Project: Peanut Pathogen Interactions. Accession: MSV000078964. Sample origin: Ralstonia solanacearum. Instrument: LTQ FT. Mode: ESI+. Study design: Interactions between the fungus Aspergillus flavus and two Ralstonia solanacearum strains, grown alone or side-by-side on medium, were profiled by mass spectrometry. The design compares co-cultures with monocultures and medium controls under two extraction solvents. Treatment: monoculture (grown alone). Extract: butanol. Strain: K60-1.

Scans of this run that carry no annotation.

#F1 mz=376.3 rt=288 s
    209.1 239
    210.0 35
    275.1 68
    292.4 170
    293.2 900
    302.1 999
    358.1 365

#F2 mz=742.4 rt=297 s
    463.3 108
    523.4 44
    697.3 104
    698.3 46
    709.5 52
    723.4 999
    724.4 408

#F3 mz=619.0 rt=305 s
    331.2 63
    349.3 67
    375.2 141
    378.1 111
    393.2 123
    419.2 999
    432.0 83
    455.2 79
    463.3 98
    503.2 177
    531.3 157
    555.1 84
    561.1 70
    572.0 98
    573.2 65
    574.2 139
    575.3 193
    577.5 94
    587.3 61
    600.2 286
    601.2 247
    618.6 62

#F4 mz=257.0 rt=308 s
    85.0 41
    88.0 999
    89.0 36
    102.0 197
    120.9 54
    173.0 31
    183.0 44
    184.1 50
    197.1 39
    210.2 62
    211.1 62
    212.4 55
    213.1 77
    215.0 93
    228.4 35
    238.3 76
    239.0 171
    240.2 109

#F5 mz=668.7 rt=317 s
    375.2 54
    419.3 106
    435.2 116
    507.3 82
    551.3 101
    557.3 74
    593.3 65
    595.3 55
    597.3 57
    599.9 63
    609.3 62
    621.9 140
    623.4 115
    624.2 96
    625.3 133
    633.3 91
    635.3 999
    636.3 358
    637.4 82
    649.3 207
    650.2 294
    651.2 241

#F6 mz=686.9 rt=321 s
    349.2 100
    375.2 237
    393.3 85
    419.3 192
    437.3 92
    459.2 204
    523.3 137
    525.3 585
    598.3 80
    599.3 143
    626.3 83
    628.3 273
    629.4 118
    640.2 117
    642.3 226
    643.3 247
    649.4 127
    650.3 131
    651.4 146
    659.2 86
    668.2 496
    669.3 999

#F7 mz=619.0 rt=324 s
    349.3 92
    375.2 153
    378.1 412
    393.2 107
    419.2 999
    431.9 480
    433.1 177
    437.1 76
    459.2 86
    463.2 114
    503.3 185
    531.3 188
    547.3 129
    550.9 101
    561.2 91
    571.9 160
    573.0 118
    574.3 188
    575.2 357
    587.3 94
    600.2 385
    601.2 372

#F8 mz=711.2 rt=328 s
    479.3 57
    481.3 38
    507.2 35
    551.3 95
    552.3 68
    595.4 86
    623.3 50
    635.3 62
    636.4 148
    637.3 48
    649.3 36
    653.4 54
    666.4 85
    667.3 126
    678.7 100
    679.4 999
    692.5 190
    693.3 313

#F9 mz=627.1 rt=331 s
    331.2 49
    349.2 43
    375.1 42
    437.2 44
    440.0 185
    503.2 80
    507.3 170
    539.2 246
    551.2 64
    558.2 42
    558.9 81
    565.2 46
    569.2 284
    579.9 80
    581.0 128
    582.3 152
    583.3 204
    590.4 79
    591.3 999
    592.3 133
    608.2 254
    609.2 254

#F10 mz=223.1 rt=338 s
    94.8 36
    121.0 51
    150.8 94
    160.9 84
    164.8 628
    167.2 137
    177.0 903
    179.0 106
    180.9 632
    191.1 128
    193.2 77
    194.2 46
    195.0 278
    197.1 40
    199.0 105
    203.0 35
    204.9 999
    206.3 74
    207.0 365
    208.2 55
    222.9 144

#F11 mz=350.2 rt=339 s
    261.2 44
    287.1 53
    293.2 96
    304.3 62
    305.2 454
    306.1 132
    331.1 999
    332.1 299

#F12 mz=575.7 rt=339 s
    331.2 103
    349.2 173
    356.9 106
    365.1 143
    375.2 999
    376.2 156
    393.3 133
    419.2 139
    459.2 179
    487.2 197
    503.2 512
    506.9 198
    517.2 151
    529.1 390
    531.2 426
    532.3 93
    533.3 267
    539.1 99
    543.2 109
    547.2 83
    557.1 675
    558.3 183

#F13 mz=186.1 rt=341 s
    70.9 166
    81.8 409
    84.9 374
    87.8 94
    100.8 99
    101.9 132
    112.0 361
    113.1 372
    116.0 252
    124.0 606
    127.4 113
    130.0 295
    137.0 461
    140.0 211
    140.9 142
    144.3 165
    150.1 133
    154.0 417
    158.0 361
    168.3 930
    169.1 999
    177.2 215

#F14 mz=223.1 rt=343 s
    88.8 74
    123.1 56
    150.3 46
    151.0 54
    153.0 70
    164.8 444
    167.0 35
    177.0 729
    178.9 140
    181.0 573
    191.0 86
    193.2 41
    194.5 43
    195.1 302
    197.1 81
    198.9 142
    204.9 999
    207.0 220
    209.1 37

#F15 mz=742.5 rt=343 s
    419.3 31
    463.2 174
    464.3 49
    523.2 52
    653.3 30
    655.3 39
    683.3 43
    697.2 49
    698.2 115
    699.3 63
    709.4 69
    710.4 41
    723.4 999
    724.4 776
    725.3 78
    742.3 71

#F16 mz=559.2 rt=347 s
    305.1 314
    331.1 604
    349.2 243
    375.2 253
    393.2 184
    415.3 176
    459.2 182
    460.3 171
    471.2 234
    490.9 336
    498.9 146
    500.7 164
    512.2 169
    513.1 257
    514.2 430
    515.3 569
    521.3 204
    522.3 218
    531.3 183
    540.2 999
    541.1 995
    549.6 130

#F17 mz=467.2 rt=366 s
    245.0 202
    246.1 231
    247.1 774
    250.9 117
    305.1 154
    306.1 157
    319.2 390
    332.9 168
    397.1 93
    400.8 347
    409.1 101
    422.0 139
    423.0 398
    424.3 173
    425.2 153
    433.2 189
    436.2 91
    441.1 98
    450.3 798
    451.2 999
    452.2 90
    459.4 264

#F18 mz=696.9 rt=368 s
    419.2 92
    479.3 52
    507.2 50
    508.3 85
    552.3 31
    595.3 37
    609.3 44
    652.3 65
    653.3 103
    664.4 34
    665.4 44
    678.4 156
    679.4 999

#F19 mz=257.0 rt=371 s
    88.0 999
    89.0 71
    102.0 335
    120.9 55
    184.0 82
    210.1 79
    211.1 93
    212.4 85
    213.1 71
    215.1 103
    229.0 49
    238.3 102
    239.0 240
    240.1 105

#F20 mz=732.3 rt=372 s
    393.2 137
    419.2 551
    437.2 125
    463.3 489
    503.2 750
    507.4 174
    547.3 412
    569.2 498
    591.3 214
    605.4 227
    643.2 213
    645.3 204
    673.4 152
    685.5 135
    687.3 343
    688.4 234
    689.3 131
    695.4 174
    697.3 145
    713.3 999
    714.4 903
    715.5 134

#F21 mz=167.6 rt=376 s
    94.0 47
    95.0 999
    95.9 32
    120.9 31
    123.0 566
    124.1 61
    138.9 465
    140.0 77
    149.0 320
    150.0 38
    156.9 87

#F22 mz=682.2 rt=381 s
    463.3 118
    507.3 257
    508.3 165
    509.3 191
    525.3 114
    551.3 304
    552.4 73
    565.4 86
    593.3 139
    595.4 74
    607.3 107
    609.3 136
    621.3 98
    623.3 82
    635.3 140
    636.4 75
    637.3 408
    638.3 120
    645.3 128
    649.3 263
    663.3 999
    664.3 312

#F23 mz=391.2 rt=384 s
    243.2 32
    261.2 103
    287.2 60
    303.1 68
    305.1 953
    319.0 57
    323.0 113
    329.0 51
    331.1 705
    333.2 63
    345.0 199
    347.1 999
    359.2 31
    361.2 49
    363.1 63
    373.0 443

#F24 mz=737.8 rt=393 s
    463.3 31
    507.3 38
    549.3 32
    551.2 126
    552.3 33
    635.3 79
    649.3 57
    663.3 63
    665.4 64
    677.3 56
    679.4 79
    691.4 38
    693.2 160
    705.3 68
    719.3 999
    720.4 232

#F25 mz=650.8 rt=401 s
    375.3 108
    419.2 132
    437.3 108
    463.3 999
    464.2 81
    481.3 255
    507.3 394
    547.2 72
    548.3 56
    563.3 177
    565.3 118
    589.3 73
    591.3 317
    593.3 90
    604.0 135
    605.3 86
    606.3 178
    607.3 365
    619.3 107
    631.5 212
    632.3 499
    633.2 303

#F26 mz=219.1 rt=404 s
    115.0 37
    146.9 65
    159.0 377
    160.9 69
    163.0 63
    171.0 33
    172.9 999
    175.0 280
    176.2 40
    177.0 211
    178.8 35
    188.9 69
    190.9 315
    200.4 87
    201.0 637
    203.1 61
    219.1 43

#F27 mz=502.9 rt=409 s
    287.1 93
    305.2 104
    309.2 92
    331.1 999
    349.2 187
    375.1 186
    413.2 82
    414.1 201
    415.2 186
    431.0 74
    435.1 163
    445.1 85
    456.2 136
    457.2 87
    458.2 186
    459.3 277
    464.2 634
    465.2 74
    466.2 125
    475.2 80
    484.1 393
    485.1 360

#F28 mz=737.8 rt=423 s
    507.3 32
    508.3 34
    551.3 118
    565.3 33
    635.3 70
    649.3 76
    663.4 47
    665.4 75
    675.3 33
    677.3 62
    679.4 83
    691.4 38
    693.2 162
    694.4 35
    705.3 78
    719.3 999
    720.4 262
    737.5 51

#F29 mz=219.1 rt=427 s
    146.9 172
    149.0 40
    159.0 439
    160.9 99
    162.9 105
    171.0 54
    173.0 999
    175.0 444
    176.8 388
    179.0 44
    182.0 30
    188.9 164
    190.8 421
    191.9 77
    193.0 71
    195.0 39
    201.0 883
    202.0 32
    203.1 30
    210.0 37
    219.1 62

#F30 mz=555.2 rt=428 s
    305.2 54
    349.2 58
    391.1 184
    393.2 671
    419.2 56
    437.2 52
    438.3 143
    466.3 64
    482.3 121
    486.8 115
    494.3 88
    495.1 58
    496.3 174
    497.2 57
    508.3 126
    509.1 111
    510.2 285
    511.2 135
    519.2 118
    523.4 86
    536.3 413
    537.2 999

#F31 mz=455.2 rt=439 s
    323.2 55
    331.1 102
    367.1 295
    375.3 34
    386.9 41
    409.1 42
    411.1 46
    419.2 999
    420.3 57
    436.3 406
    437.2 156

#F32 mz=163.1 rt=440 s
    91.0 34
    104.9 999
    107.0 66
    118.9 53
    121.0 159
    133.0 61
    134.4 32
    135.0 242
    144.9 95
    147.0 30

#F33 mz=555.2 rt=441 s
    287.2 50
    305.2 51
    391.2 153
    393.2 560
    438.2 103
    464.2 43
    481.3 46
    482.2 79
    487.0 86
    494.3 92
    496.3 175
    497.2 70
    508.3 91
    509.2 91
    510.3 210
    511.3 92
    518.5 76
    519.3 45
    523.3 59
    536.2 347
    537.2 999
    538.2 47

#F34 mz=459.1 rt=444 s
    287.1 206
    305.2 262
    331.1 518
    347.2 138
    349.2 116
    373.2 212
    375.1 171
    386.2 201
    387.2 120
    389.1 268
    393.0 130
    399.2 105
    401.2 106
    403.1 138
    414.2 643
    415.1 280
    416.1 305
    417.1 426
    425.1 110
    433.2 150
    442.1 510
    443.1 999

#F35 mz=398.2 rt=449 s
    199.1 46
    279.1 66
    286.2 48
    287.2 79
    299.1 129
    313.0 81
    315.1 412
    316.3 117
    327.0 119
    331.1 125
    337.3 70
    339.2 68
    341.1 49
    353.1 228
    355.1 118
    371.1 999
    380.5 91
    381.1 499
    382.1 424
    383.2 462
    384.3 193
    398.3 243

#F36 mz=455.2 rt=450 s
    323.2 44
    331.2 91
    367.1 295
    411.1 31
    419.2 999
    436.3 387
    437.1 82

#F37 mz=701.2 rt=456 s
    393.3 134
    419.3 230
    437.2 296
    475.4 117
    569.3 151
    570.3 117
    588.5 151
    612.3 121
    613.3 258
    632.9 123
    638.3 120
    639.4 157
    640.4 170
    641.3 127
    655.2 180
    656.3 310
    657.3 717
    665.3 159
    682.3 998
    683.3 999
    691.5 136
    701.4 168

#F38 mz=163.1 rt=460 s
    104.9 999
    107.0 54
    118.9 48
    121.0 126
    133.0 37
    135.0 179
    145.0 105
    146.9 38

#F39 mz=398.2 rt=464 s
    279.1 64
    287.1 99
    299.1 121
    301.2 57
    313.2 74
    315.1 338
    316.2 152
    325.1 44
    327.1 161
    330.9 152
    337.2 52
    339.3 66
    341.0 56
    353.1 214
    355.2 140
    363.2 57
    371.0 999
    381.0 580
    382.1 397
    383.2 554
    384.2 157
    398.2 231

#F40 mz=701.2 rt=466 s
    349.2 99
    393.3 121
    419.3 173
    437.3 205
    475.4 95
    525.3 86
    569.3 136
    588.5 112
    613.3 196
    632.9 85
    639.4 142
    640.4 102
    643.3 103
    655.1 121
    656.3 197
    657.3 426
    658.3 81
    665.4 143
    673.4 84
    682.3 757
    683.3 999
    701.5 117

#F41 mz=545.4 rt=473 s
    305.1 129
    331.2 90
    349.3 81
    375.1 105
    393.2 45
    415.2 69
    419.4 127
    457.1 413
    459.2 47
    473.0 53
    476.8 91
    487.0 54
    499.1 82
    501.2 219
    503.3 275
    507.3 999
    508.2 83
    509.2 198
    516.3 46
    517.3 62
    527.1 516
    528.3 94

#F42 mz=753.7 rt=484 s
    551.3 146
    552.3 88
    553.3 109
    595.3 181
    647.3 77
    653.3 73
    665.3 140
    679.4 732
    680.3 132
    681.4 140
    685.3 119
    691.4 113
    693.3 116
    695.4 135
    707.0 156
    709.3 558
    710.3 100
    717.3 236
    721.4 271
    735.2 999
    736.3 175
    753.5 299

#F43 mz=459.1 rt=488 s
    287.2 211
    305.2 302
    331.1 491
    347.2 164
    349.3 142
    359.1 109
    372.2 122
    373.2 210
    375.2 164
    386.2 295
    387.1 143
    389.2 286
    393.0 146
    401.2 113
    403.1 103
    414.2 679
    415.1 343
    416.1 343
    417.2 418
    433.1 183
    442.2 808
    443.1 999

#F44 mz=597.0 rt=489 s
    349.1 150
    396.1 124
    463.2 159
    481.2 449
    507.2 145
    508.3 152
    509.2 121
    523.4 111
    524.3 98
    525.3 183
    533.2 293
    535.2 118
    537.3 251
    539.3 605
    550.1 138
    551.2 338
    552.2 497
    553.3 539
    560.3 109
    561.3 173
    578.2 999
    579.2 833

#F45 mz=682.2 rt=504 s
    463.2 87
    481.4 59
    507.3 197
    508.3 120
    509.3 183
    525.2 78
    551.3 199
    565.3 69
    593.2 157
    607.2 99
    609.3 132
    619.1 108
    621.3 81
    623.4 85
    635.3 125
    637.3 409
    638.2 69
    645.3 147
    649.3 198
    651.3 63
    663.3 999
    664.3 280

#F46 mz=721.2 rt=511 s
    463.3 144
    507.4 218
    547.2 476
    548.3 758
    549.3 265
    551.3 135
    591.3 361
    632.3 112
    633.4 153
    647.3 117
    659.2 116
    661.4 193
    674.6 133
    675.7 128
    676.4 245
    677.3 360
    678.4 141
    679.4 151
    684.3 111
    689.3 183
    702.3 553
    703.2 999

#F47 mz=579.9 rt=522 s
    347.2 152
    349.1 86
    393.3 117
    419.2 222
    437.2 171
    463.2 307
    491.2 180
    503.2 116
    505.3 98
    507.3 168
    511.0 106
    517.2 110
    519.2 96
    521.2 208
    533.1 171
    535.2 516
    536.2 93
    543.2 90
    547.3 999
    548.4 110
    561.2 841
    562.2 172

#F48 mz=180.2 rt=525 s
    79.0 382
    81.1 309
    84.1 244
    93.0 310
    94.8 279
    98.0 659
    107.0 324
    108.9 405
    110.1 300
    123.2 330
    123.9 619
    134.0 216
    136.9 429
    138.0 506
    151.0 242
    152.1 999
    161.9 480
    163.0 922
    163.9 228
    164.9 436
    171.1 240
    174.3 253

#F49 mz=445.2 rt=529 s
    205.9 209
    226.9 157
    256.2 272
    261.1 153
    287.1 176
    305.2 171
    371.3 154
    377.0 295
    384.1 252
    385.1 251
    387.2 207
    397.3 202
    398.3 328
    399.1 244
    400.1 233
    401.1 459
    402.0 149
    409.2 149
    415.1 153
    417.1 225
    426.3 939
    427.2 999

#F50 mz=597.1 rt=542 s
    349.1 125
    396.1 168
    463.2 158
    481.3 414
    507.3 114
    508.3 131
    509.2 155
    525.2 157
    533.2 247
    534.2 106
    535.2 124
    537.2 197
    538.4 133
    539.3 469
    550.2 154
    551.2 347
    552.2 365
    553.2 325
    561.3 185
    564.2 134
    578.3 999
    579.2 685

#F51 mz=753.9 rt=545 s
    551.3 111
    552.2 75
    553.4 126
    595.3 273
    653.3 67
    665.3 126
    678.7 80
    679.4 616
    680.3 123
    681.4 143
    685.1 82
    691.3 110
    693.3 132
    695.4 149
    707.0 79
    709.3 654
    710.4 115
    717.6 219
    721.4 274
    722.4 67
    735.3 999
    736.3 324

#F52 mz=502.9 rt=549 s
    287.2 115
    305.1 132
    309.1 136
    331.1 999
    349.2 154
    375.2 152
    414.2 222
    415.1 246
    431.1 109
    434.9 174
    445.2 189
    456.2 173
    457.1 134
    458.2 280
    459.2 395
    464.2 723
    466.2 124
    473.3 105
    475.2 113
    484.2 810
    485.1 555
    493.4 180

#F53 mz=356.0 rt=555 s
    148.9 44
    177.0 63
    198.9 131
    213.1 70
    242.9 750
    251.1 145
    267.0 999
    267.9 214
    269.0 58
    281.1 61
    282.1 77
    284.8 256
    285.9 76
    309.0 234
    310.1 64
    311.1 134
    312.0 43
    327.2 49
    328.0 45
    337.1 646
    338.1 275
    339.1 73

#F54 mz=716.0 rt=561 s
    375.3 63
    393.3 64
    419.2 417
    420.2 75
    437.3 66
    591.4 67
    595.5 109
    627.3 357
    628.3 99
    653.3 110
    655.3 64
    657.4 259
    658.3 125
    669.5 102
    671.2 513
    672.3 141
    679.3 999
    680.3 384
    685.3 58
    687.4 72
    697.3 817
    698.3 364

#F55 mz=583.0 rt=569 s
    287.0 38
    305.1 38
    437.2 42
    459.3 59
    463.2 189
    470.3 53
    481.3 46
    495.2 256
    507.3 71
    510.2 42
    514.1 42
    515.0 45
    522.4 45
    525.3 298
    536.1 58
    537.1 88
    538.2 145
    539.3 123
    546.4 65
    547.3 999
    564.3 367
    565.2 304

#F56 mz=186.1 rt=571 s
    56.9 200
    82.1 267
    84.9 153
    100.0 152
    108.9 150
    111.2 146
    112.0 810
    113.1 205
    116.2 148
    124.0 354
    126.8 145
    127.9 218
    130.1 591
    136.9 188
    139.8 205
    142.0 251
    150.0 233
    151.1 150
    156.0 218
    158.0 757
    167.9 999
    169.1 804

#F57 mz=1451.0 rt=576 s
    493.4 177
    625.2 385
    689.6 174
    847.5 249
    905.6 277
    1067.5 274
    1125.3 187
    1143.6 225
    1242.8 332
    1328.9 247
    1377.3 175
    1381.4 169
    1384.0 251
    1391.1 206
    1395.7 160
    1401.3 154
    1405.9 209
    1407.5 173
    1417.1 183
    1432.0 413
    1432.9 210
    1450.7 999

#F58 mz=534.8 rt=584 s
    347.2 223
    349.2 173
    362.4 118
    363.2 196
    375.2 379
    377.2 102
    393.2 225
    419.2 316
    447.2 194
    459.3 111
    463.2 258
    466.9 142
    473.2 127
    477.2 204
    488.1 112
    489.1 252
    490.2 348
    491.2 415
    503.3 423
    507.1 118
    516.2 999
    517.1 924

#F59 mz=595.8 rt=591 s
    331.1 68
    393.2 76
    419.2 69
    437.3 201
    463.3 68
    465.3 98
    469.2 117
    481.3 120
    507.2 178
    509.4 157
    523.2 153
    526.9 192
    533.2 111
    535.3 121
    537.3 118
    549.0 228
    551.2 496
    552.3 81
    559.1 83
    563.3 124
    577.2 999
    578.3 185

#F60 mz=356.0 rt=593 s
    148.9 64
    177.0 77
    199.0 151
    211.0 79
    213.1 89
    242.9 940
    243.9 70
    251.0 142
    266.9 999
    267.9 357
    282.0 70
    284.9 294
    285.9 65
    309.0 305
    310.0 83
    311.0 164
    312.1 87
    319.2 62
    327.3 59
    337.1 705
    338.1 397
    339.0 87

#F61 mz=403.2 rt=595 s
    232.9 250
    243.0 94
    260.2 90
    287.1 136
    293.0 351
    303.1 81
    305.1 589
    331.1 422
    333.0 100
    336.9 219
    343.0 97
    345.1 133
    347.2 250
    349.2 195
    359.0 282
    361.2 388
    375.2 517
    376.9 270
    386.5 370
    387.2 999
    388.1 92
    395.1 145

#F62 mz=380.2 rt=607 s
    191.1 58
    210.1 54
    215.0 145
    217.0 549
    240.1 57
    295.3 85
    296.2 128
    304.3 92
    305.2 207
    306.2 236
    309.0 54
    317.1 71
    332.1 48
    333.1 104
    334.2 63
    335.1 116
    336.0 75
    337.1 51
    347.2 922
    361.2 999
    362.2 364
    363.0 51
